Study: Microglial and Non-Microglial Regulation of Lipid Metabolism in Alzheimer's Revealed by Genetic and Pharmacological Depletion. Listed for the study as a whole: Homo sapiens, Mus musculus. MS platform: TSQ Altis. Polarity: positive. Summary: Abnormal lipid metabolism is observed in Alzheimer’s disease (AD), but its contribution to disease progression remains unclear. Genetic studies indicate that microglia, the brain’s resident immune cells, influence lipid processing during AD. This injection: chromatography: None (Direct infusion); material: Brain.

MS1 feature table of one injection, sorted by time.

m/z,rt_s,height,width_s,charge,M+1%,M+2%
973.2,315,1.9e5,6,-,-,-
958.0,315,2.5e5,11,-,-,-
883.0,315,2.4e5,12,-,-,-
896.0,316,3.4e5,8,-,-,-
663.1,316,3.2e5,16,-,-,-
895.0,316,2.8e5,10,-,-,-
941.1,316,2.6e5,6,-,-,-
995.2,316,2.5e5,13,-,-,-
687.9,316,2.4e5,6,-,-,-
703.1,317,3.3e5,17,-,-,-
728.8,317,3.2e5,4,-,-,-
714.7,317,2.9e5,11,-,-,-
875.3,317,2.8e5,6,-,-,-
821.9,317,2.8e5,6,-,-,-
656.6,318,3.4e5,26,-,-,-
967.8,318,2.9e5,7,-,-,-
686.8,318,2.7e5,17,-,-,-
982.9,318,2.1e5,7,-,-,-
971.4,319,2.9e5,9,-,-,-
918.8,319,2.9e5,6,-,-,-
956.9,319,2.5e5,12,-,-,-
996.1,319,3.4e5,10,-,-,-
884.0,319,3.3e5,12,-,-,-
984.5,319,2.8e5,51,-,-,-
925.3,319,2.7e5,10,-,-,-
886.0,319,2.7e5,22,-,-,-
980.0,319,2.6e5,20,-,-,-
903.9,320,2.9e5,18,-,-,-
704.1,320,2.9e5,14,-,-,-
876.9,320,2.7e5,12,-,-,-
619.8,321,3.3e5,18,-,-,-
618.8,321,3.2e5,7,-,-,-
689.8,321,3.0e5,13,-,-,-
718.0,321,2.9e5,6,-,-,-
892.9,321,2.6e5,277,-,-,-
699.1,322,3.1e5,5,-,-,-
913.1,322,2.9e5,18,-,-,-
911.9,322,2.6e5,9,-,-,-
953.8,323,3.2e5,10,-,-,-
689.3,323,3.5e5,282,-,-,-
